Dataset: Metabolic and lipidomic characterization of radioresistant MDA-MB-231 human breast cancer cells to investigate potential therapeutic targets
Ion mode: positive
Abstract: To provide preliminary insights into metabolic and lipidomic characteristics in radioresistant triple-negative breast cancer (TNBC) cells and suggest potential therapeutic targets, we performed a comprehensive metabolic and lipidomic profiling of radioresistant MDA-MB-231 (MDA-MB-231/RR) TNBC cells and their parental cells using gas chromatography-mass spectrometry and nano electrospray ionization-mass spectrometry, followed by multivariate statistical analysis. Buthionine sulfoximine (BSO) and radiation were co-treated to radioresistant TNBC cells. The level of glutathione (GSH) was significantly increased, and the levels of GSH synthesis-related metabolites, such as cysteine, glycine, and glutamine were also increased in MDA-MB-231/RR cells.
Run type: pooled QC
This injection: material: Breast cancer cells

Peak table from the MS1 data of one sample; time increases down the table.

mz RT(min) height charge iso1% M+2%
775.2 0.38 2.7e4 - - -
822.4 0.38 1.9e4 - - -
805.7 0.38 1.9e4 - - -
825.6 0.38 1.7e4 1 84 -
1071.6 0.38 1.6e4 - - -
623.8 0.38 1.6e4 - - -
625.0 0.38 2.2e4 - - -
799.3 0.38 2.2e4 - - -
817.5 0.38 2.1e4 - - -
707.6 0.38 1.7e4 - - -
809.5 0.38 1.6e4 - - -
1071.9 0.38 1.6e4 - - -
815.5 0.39 2.2e4 - - -
895.0 0.39 1.9e4 - - -
640.9 0.39 1.8e4 1 62 -
813.6 0.39 1.7e4 - - -
758.0 0.39 2.3e4 - - -
769.6 0.39 2.1e4 - - -
835.8 0.39 1.8e4 - - -
1039.2 0.39 1.7e4 - - -
766.4 0.39 1.7e4 - - -
730.5 0.39 1.6e4 - - -
896.5 0.39 1.6e4 - - -
1085.5 0.39 1.6e4 - - -
504.5 0.39 1.8e4 - - -
537.0 0.39 1.8e4 - - -
522.8 0.39 1.7e4 - - -
600.6 0.39 1.6e4 - - -
850.4 0.39 1.6e4 - - -
578.5 0.39 3.4e4 - - -
704.5 0.39 2.1e4 - - -
1008.8 0.39 2.1e4 - - -
614.9 0.39 2.0e4 - - -
1000.4 0.39 1.6e4 - - -
784.9 0.39 3.3e4 - - -
816.4 0.39 2.9e4 - - -
576.8 0.39 2.4e4 - - -
608.2 0.39 2.3e4 - - -
835.0 0.39 2.3e4 - - -
780.4 0.39 1.9e4 - - -
597.0 0.39 1.7e4 - - -
687.1 0.39 1.6e4 - - -
774.5 0.40 2.4e4 - - -
776.1 0.40 1.9e4 - - -
747.3 0.40 1.9e4 - - -
763.1 0.40 1.7e4 - - -
1037.5 0.40 2.1e4 - - -
608.7 0.40 3.2e4 - - -
685.1 0.40 2.0e4 - - -
1042.7 0.40 1.9e4 - - -
797.0 0.40 1.9e4 - - -
811.6 0.40 1.9e4 - - -
770.5 0.40 1.6e4 - - -
610.2 0.40 3.1e4 - - -
798.6 0.40 2.3e4 - - -
595.8 0.40 2.0e4 - - -
943.9 0.40 1.9e4 - - -
679.9 0.40 1.8e4 1 61 -
1088.2 0.40 1.7e4 - - -
795.2 0.40 1.6e4 - - -
1057.9 0.40 1.6e4 - - -
763.4 0.40 1.6e4 - - -
746.5 0.41 3.4e4 - - -
579.1 0.41 3.0e4 - - -
896.0 0.41 2.8e4 - - -
783.5 0.41 2.3e4 - - -
719.4 0.41 1.9e4 - - -
643.0 0.41 1.6e4 - - -
805.3 0.41 2.5e4 - - -
759.5 0.41 2.4e4 - - -
762.1 0.41 2.4e4 - - -
584.9 0.41 2.4e4 - - -
834.0 0.41 2.4e4 - - -
796.8 0.41 2.3e4 - - -
625.0 0.41 2.1e4 - - -
750.2 0.41 1.7e4 - - -
769.5 0.41 1.7e4 - - -
641.7 0.41 1.6e4 - - -
576.2 0.41 2.3e4 - - -
592.3 0.41 2.3e4 - - -
613.0 0.41 1.8e4 - - -
794.6 0.41 1.8e4 - - -
609.7 0.41 2.9e4 - - -
822.6 0.41 2.1e4 - - -
746.2 0.41 1.8e4 - - -
721.3 0.41 1.7e4 - - -
768.3 0.41 2.2e4 - - -
642.2 0.41 2.1e4 - - -
626.7 0.41 2.1e4 - - -
1036.8 0.41 1.9e4 - - -
521.9 0.41 1.8e4 - - -
796.0 0.41 1.8e4 - - -
1055.8 0.41 1.7e4 - - -
631.1 0.41 1.6e4 - - -
775.9 0.42 2.1e4 - - -
594.4 0.42 3.3e4 - - -
592.7 0.42 3.2e4 - - -
1035.4 0.42 2.5e4 - - -
721.3 0.42 2.3e4 - - -
806.4 0.42 1.8e4 - - -
579.9 0.42 1.8e4 - - -
616.9 0.42 1.7e4 - - -
733.5 0.42 3.2e4 - - -
720.1 0.42 3.0e4 - - -
562.8 0.42 2.7e4 - - -
782.5 0.42 2.7e4 - - -
704.0 0.42 1.8e4 - - -
718.9 0.42 1.7e4 - - -
1039.9 0.42 1.6e4 - - -
921.2 0.42 1.6e4 - - -
790.3 0.42 2.3e4 1 72 -
835.4 0.42 1.9e4 - - -
583.1 0.42 1.8e4 - - -
504.6 0.42 1.6e4 - - -
718.4 0.42 2.3e4 - - -
626.5 0.42 1.9e4 - - -
769.2 0.42 1.7e4 - - -
586.1 0.42 1.6e4 - - -
825.3 0.42 1.6e4 - - -
585.0 0.43 2.4e4 - - -
642.5 0.43 1.7e4 - - -
628.1 0.43 1.7e4 - - -
622.7 0.43 1.7e4 - - -
766.3 0.43 1.6e4 - - -
799.8 0.43 2.6e4 - - -
576.7 0.43 2.4e4 - - -
748.5 0.43 2.3e4 - - -
1039.5 0.43 2.3e4 - - -
1035.3 0.43 2.1e4 - - -
986.1 0.43 1.9e4 - - -
707.6 0.43 1.6e4 - - -
734.8 0.43 2.4e4 - - -
607.1 0.43 2.3e4 - - -
834.5 0.43 2.2e4 - - -
824.8 0.43 2.2e4 - - -
612.8 0.43 2.0e4 - - -
806.3 0.43 1.9e4 - - -
798.5 0.43 1.7e4 - - -
793.2 0.43 1.7e4 - - -
810.5 0.43 2.4e4 - - -
798.0 0.43 2.1e4 - - -
775.7 0.43 2.1e4 - - -
1037.1 0.43 2.0e4 - - -
763.6 0.43 1.7e4 - - -
836.4 0.43 1.7e4 - - -
579.3 0.43 2.2e4 - - -
810.5 0.43 2.1e4 - - -
1068.1 0.43 1.8e4 - - -
733.1 0.43 1.8e4 - - -
610.9 0.44 3.3e4 - - -
1009.0 0.44 2.8e4 - - -
986.4 0.44 2.2e4 - - -
833.9 0.44 2.1e4 - - -
783.1 0.44 2.1e4 - - -
766.5 0.44 1.8e4 - - -
823.7 0.44 1.8e4 - - -
668.2 0.44 1.7e4 - - -
595.4 0.44 2.8e4 - - -
775.5 0.44 2.7e4 - - -
824.7 0.44 2.5e4 1 49 -
822.4 0.44 2.3e4 - - -
633.0 0.44 1.9e4 - - -
762.9 0.44 1.9e4 - - -
598.6 0.44 1.9e4 - - -
744.5 0.44 1.7e4 - - -
598.8 0.44 1.7e4 - - -
811.2 0.44 1.6e4 - - -
578.6 0.44 3.2e4 - - -
804.4 0.44 3.2e4 - - -
733.9 0.44 2.7e4 - - -
796.7 0.44 2.4e4 - - -
615.1 0.44 2.0e4 - - -
1033.5 0.44 1.9e4 - - -
686.2 0.44 1.8e4 - - -
769.3 0.44 1.6e4 - - -
823.2 0.44 2.5e4 - - -
704.6 0.44 2.4e4 - - -
623.0 0.44 1.9e4 - - -
632.8 0.44 1.6e4 - - -
895.4 0.45 2.7e4 - - -
608.4 0.45 2.7e4 - - -
676.0 0.45 1.8e4 - - -
537.2 0.45 1.8e4 - - -
626.0 0.45 1.7e4 - - -
808.5 0.45 2.6e4 - - -
798.6 0.45 2.2e4 - - -
783.7 0.45 2.2e4 - - -
825.5 0.45 2.0e4 1 66 -
1129.8 0.45 1.8e4 - - -
1064.6 0.45 1.7e4 - - -
626.8 0.45 2.3e4 - - -
593.6 0.45 2.2e4 - - -
564.2 0.45 2.2e4 - - -
985.3 0.45 2.0e4 - - -
575.7 0.45 1.8e4 - - -
1169.4 0.45 1.7e4 - - -
1007.1 0.45 1.6e4 - - -
1036.2 0.45 2.5e4 - - -
576.8 0.45 2.4e4 - - -
1034.7 0.45 2.3e4 - - -
627.1 0.45 2.3e4 - - -
791.3 0.45 1.8e4 - - -
1039.1 0.45 1.8e4 1 85 -
639.6 0.45 1.6e4 - - -
735.6 0.46 2.2e4 - - -
744.4 0.46 2.0e4 - - -
812.6 0.46 2.0e4 - - -
1042.4 0.46 1.7e4 - - -
1071.2 0.46 1.6e4 - - -
606.5 0.46 2.0e4 - - -
772.7 0.46 2.0e4 1 67 -
600.9 0.46 1.8e4 - - -
641.0 0.46 1.8e4 - - -
780.3 0.46 1.6e4 - - -
688.3 0.46 1.6e4 - - -
687.5 0.46 2.0e4 1 56 -
795.6 0.46 2.0e4 - - -
1032.7 0.46 1.8e4 - - -
684.1 0.46 1.8e4 - - -
830.4 0.46 1.7e4 - - -
705.1 0.46 1.6e4 - - -
1158.0 0.46 1.6e4 - - -
747.6 0.46 2.3e4 - - -
833.0 0.46 2.3e4 1 84 -
1038.7 0.46 1.8e4 - - -
677.1 0.46 1.7e4 - - -
624.9 0.46 2.2e4 - - -
832.2 0.46 2.2e4 - - -
768.6 0.46 2.1e4 - - -
684.0 0.47 1.9e4 - - -
843.0 0.47 1.9e4 - - -
719.8 0.47 1.7e4 - - -
671.0 0.47 1.7e4 - - -
806.4 0.47 1.7e4 - - -
608.4 0.47 2.4e4 - - -
776.3 0.47 2.2e4 - - -
1034.6 0.47 1.7e4 - - -
763.3 0.47 1.6e4 - - -
631.1 0.47 1.6e4 - - -
609.4 0.47 2.2e4 - - -
776.2 0.47 2.1e4 - - -
616.8 0.47 2.1e4 - - -
797.5 0.47 2.1e4 - - -
537.1 0.47 2.0e4 - - -
590.9 0.47 2.0e4 - - -
795.2 0.47 1.9e4 - - -
566.4 0.47 1.8e4 - - -
1034.2 0.47 1.8e4 - - -
744.4 0.47 1.8e4 - - -
1168.3 0.47 2.3e4 - - -
774.8 0.47 2.2e4 - - -
794.7 0.47 1.6e4 - - -
600.0 0.47 1.6e4 - - -
746.5 0.48 3.1e4 - - -
762.5 0.48 2.8e4 - - -
532.4 0.48 2.3e4 - - -
584.6 0.48 1.7e4 - - -
805.5 0.48 1.7e4 - - -
764.3 0.48 1.7e4 - - -
733.5 0.48 3.0e4 - - -
706.5 0.48 2.1e4 - - -
1087.5 0.48 1.7e4 - - -
794.0 0.48 1.6e4 - - -
616.1 0.48 1.8e4 - - -
616.7 0.48 1.8e4 - - -
894.5 0.48 1.7e4 - - -
795.4 0.48 1.7e4 - - -
804.8 0.48 2.9e4 1 53 -
810.5 0.48 2.4e4 - - -
835.2 0.48 1.9e4 - - -
748.4 0.48 2.3e4 - - -
640.8 0.48 2.0e4 - - -
1041.8 0.48 1.9e4 - - -
614.9 0.48 1.9e4 - - -
1057.0 0.48 1.7e4 1 55 -
598.7 0.48 1.6e4 - - -
782.6 0.49 2.9e4 - - -
577.8 0.49 2.5e4 - - -
608.1 0.49 1.9e4 - - -
1014.4 0.49 3.2e4 - - -
686.1 0.49 1.9e4 - - -
959.5 0.49 1.7e4 - - -
624.1 0.49 1.8e4 - - -
504.7 0.49 2.0e4 - - -
1043.3 0.49 1.8e4 - - -
759.2 0.49 3.1e4 - - -
1009.5 0.49 2.8e4 - - -
577.1 0.49 2.2e4 - - -
562.8 0.49 2.0e4 - - -
719.6 0.49 1.7e4 - - -
609.0 0.50 3.0e4 - - -
814.8 0.50 2.9e4 - - -
799.7 0.50 2.5e4 - - -
592.1 0.50 2.1e4 - - -
607.4 0.50 2.1e4 - - -
752.4 0.50 1.9e4 - - -
746.1 0.50 1.7e4 - - -
1157.0 0.50 1.6e4 - - -
734.5 0.50 3.5e4 - - -
774.5 0.50 2.3e4 - - -
822.4 0.50 1.9e4 - - -
626.0 0.50 1.6e4 - - -
784.9 0.50 3.4e4 - - -
759.1 0.50 3.2e4 - - -
532.2 0.50 3.0e4 - - -
777.1 0.50 1.8e4 - - -
747.6 0.50 1.6e4 - - -
611.2 0.50 3.1e4 - - -
758.8 0.50 3.1e4 - - -
832.8 0.50 2.8e4 - - -
706.5 0.50 2.1e4 - - -
986.1 0.50 2.1e4 - - -
783.4 0.50 2.0e4 - - -
1071.2 0.50 1.7e4 - - -
780.5 0.50 1.7e4 - - -
532.1 0.50 3.1e4 - - -
815.0 0.50 2.6e4 - - -
609.3 0.50 2.4e4 - - -
986.2 0.50 2.1e4 - - -
625.6 0.50 1.9e4 - - -
522.9 0.50 1.7e4 - - -
895.5 0.51 2.9e4 - - -
1035.8 0.51 2.4e4 1 103 -
799.3 0.51 2.3e4 - - -
485.2 0.51 1.7e4 - - -
721.3 0.51 2.5e4 - - -
768.4 0.51 2.4e4 - - -
757.9 0.51 2.3e4 - - -
821.3 0.51 2.0e4 - - -
576.3 0.51 2.0e4 - - -
622.8 0.51 1.8e4 - - -
836.4 0.51 1.8e4 - - -
792.4 0.51 1.6e4 - - -
831.2 0.51 1.6e4 - - -
608.7 0.51 3.3e4 - - -
1058.6 0.51 2.1e4 - - -
719.6 0.51 1.9e4 - - -
537.2 0.51 1.9e4 - - -
1033.5 0.51 1.7e4 - - -
578.9 0.51 3.1e4 - - -
1013.9 0.51 2.3e4 - - -
896.6 0.51 2.2e4 1 82 -
1071.5 0.51 1.6e4 - - -
812.0 0.51 2.2e4 - - -
790.6 0.51 2.1e4 - - -
824.7 0.51 2.0e4 - - -
685.1 0.51 1.8e4 - - -
823.7 0.51 1.8e4 - - -
1071.8 0.51 1.6e4 - - -
985.3 0.52 2.4e4 - - -
533.4 0.52 1.7e4 - - -
768.5 0.52 3.1e4 - - -
1035.7 0.52 2.2e4 - - -
730.5 0.52 2.0e4 - - -
811.7 0.52 1.8e4 - - -
987.3 0.52 1.8e4 - - -
720.6 0.52 3.4e4 - - -
595.2 0.52 3.1e4 1 60 -
746.7 0.52 2.5e4 - - -
774.7 0.52 2.3e4 - - -
734.1 0.52 1.7e4 - - -
685.7 0.52 1.6e4 - - -
810.8 0.52 1.6e4 - - -
985.3 0.52 2.3e4 - - -
848.4 0.52 2.0e4 - - -
522.9 0.52 2.0e4 - - -
1072.3 0.52 1.8e4 - - -
783.9 0.52 1.8e4 - - -
776.1 0.52 1.8e4 - - -
718.6 0.52 2.1e4 - - -
735.1 0.52 2.0e4 - - -
680.0 0.52 1.9e4 - - -
1169.3 0.52 1.8e4 - - -
627.9 0.52 1.6e4 - - -
747.5 0.53 2.1e4 - - -
612.5 0.53 1.9e4 - - -
533.1 0.53 1.9e4 - - -
800.0 0.53 3.2e4 - - -
1168.0 0.53 2.2e4 - - -
687.4 0.53 2.2e4 - - -
522.4 0.53 1.8e4 - - -
522.7 0.53 1.8e4 - - -
770.4 0.53 1.6e4 - - -
817.0 0.53 3.1e4 - - -
824.8 0.53 1.8e4 - - -
791.0 0.53 1.7e4 - - -
1010.2 0.53 2.9e4 - - -
782.6 0.53 2.7e4 1 67 -
585.1 0.53 2.7e4 - - -
833.5 0.53 2.3e4 - - -
595.9 0.53 2.2e4 - - -
834.7 0.53 2.2e4 - - -
685.0 0.53 2.1e4 - - -
707.5 0.53 1.9e4 - - -
747.3 0.53 1.6e4 - - -
814.8 0.53 2.6e4 - - -
1034.6 0.53 2.3e4 - - -
808.8 0.54 3.2e4 - - -
784.2 0.54 2.4e4 - - -
564.4 0.54 2.1e4 - - -
